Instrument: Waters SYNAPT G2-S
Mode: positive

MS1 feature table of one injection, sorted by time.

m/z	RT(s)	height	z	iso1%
286.311	989	4.9e2	-	-
178.124	989	4.0e2	-	-
187.127	989	3.7e2	-	-
279.207	989	3.7e2	-	-
515.534	994	8.8e2	-	-
615.179	994	8.6e2	-	-
237.079	994	7.8e2	-	-
181.134	994	7.7e2	-	-
237.160	994	6.4e2	-	-
282.993	994	6.1e2	-	-
238.180	994	4.3e2	-	-
223.180	994	3.7e2	-	-
337.104	994	3.0e2	-	-
208.032	997	7.4e2	-	-
690.194	997	6.7e2	-	-
577.125	997	6.4e2	-	-
796.721	997	5.3e2	-	-
803.657	997	4.6e2	-	-
325.211	997	3.9e2	-	-
787.614	997	3.7e2	-	-
207.123	997	3.6e2	-	-
688.512	997	3.6e2	-	-
803.232	997	3.3e2	-	-
358.012	1001	7.6e2	-	-
210.157	1001	6.3e2	-	-
351.099	1001	3.7e2	-	-
248.987	1001	2.7e2	-	-
323.195	1006	6.6e2	-	-
222.085	1006	6.0e2	-	-
540.159	1006	4.7e2	-	-
269.979	1006	4.3e2	-	-
475.001	1006	3.5e2	-	-
764.537	1009	6.3e2	-	-
552.632	1009	6.2e2	-	-
227.200	1009	5.4e2	-	-
211.180	1009	4.1e2	-	-
570.455	1009	3.9e2	-	-
262.181	1009	3.7e2	-	-
282.207	1009	3.6e2	-	-
516.538	1009	2.9e2	-	-
377.325	1009	2.4e2	-	-
290.175	1014	6.1e2	-	-
644.492	1014	6.0e2	-	-
220.170	1014	4.6e2	-	-
776.234	1014	4.3e2	-	-
371.326	1014	4.2e2	-	-
728.596	1014	4.1e2	-	-
135.080	1014	3.7e2	-	-
372.064	1018	7.0e2	-	-
831.685	1018	6.3e2	-	-
193.145	1018	5.3e2	-	-
286.308	1018	5.2e2	-	-
608.384	1018	5.0e2	-	-
780.240	1018	4.9e2	-	-
490.055	1018	4.3e2	-	-
179.118	1018	3.9e2	-	-
226.144	1022	8.2e2	-	-
786.596	1022	5.5e2	-	-
162.092	1022	5.0e2	-	-
523.597	1022	4.9e2	-	-
795.722	1022	4.5e2	-	-
264.196	1022	3.6e2	-	-
578.124	1022	3.5e2	-	-
430.390	1022	3.1e2	-	-
149.097	1022	3.0e2	-	-
346.310	1026	8.8e2	-	-
843.685	1026	6.3e2	-	-
520.138	1026	6.2e2	-	-
212.164	1026	6.0e2	-	-
170.118	1026	6.0e2	-	-
280.191	1026	5.6e2	-	-
207.149	1026	5.2e2	-	-
173.079	1026	4.5e2	-	-
769.706	1026	4.0e2	-	-
651.142	1026	3.9e2	-	-
792.665	1026	3.6e2	-	-
215.125	1026	3.4e2	-	-
323.197	1029	8.7e2	-	-
810.758	1029	7.6e2	-	-
238.179	1029	7.0e2	-	-
345.989	1029	5.3e2	-	-
781.153	1029	3.8e2	-	-
324.200	1029	3.7e2	-	-
234.185	1034	8.0e2	-	-
782.710	1034	5.9e2	-	-
261.196	1034	5.0e2	-	-
388.253	1038	5.7e2	-	-
228.102	1038	5.4e2	-	-
820.725	1038	5.4e2	-	-
281.185	1038	5.3e2	-	-
540.443	1038	4.7e2	-	-
194.118	1038	4.4e2	-	-
520.325	1038	4.2e2	-	-
149.082	1038	4.1e2	-	-
506.313	1038	2.5e2	-	-
149.060	1042	8.5e2	-	-
837.764	1042	7.8e2	-	-
296.294	1042	5.1e2	-	-
328.964	1042	4.9e2	-	-
299.042	1042	4.8e2	-	-
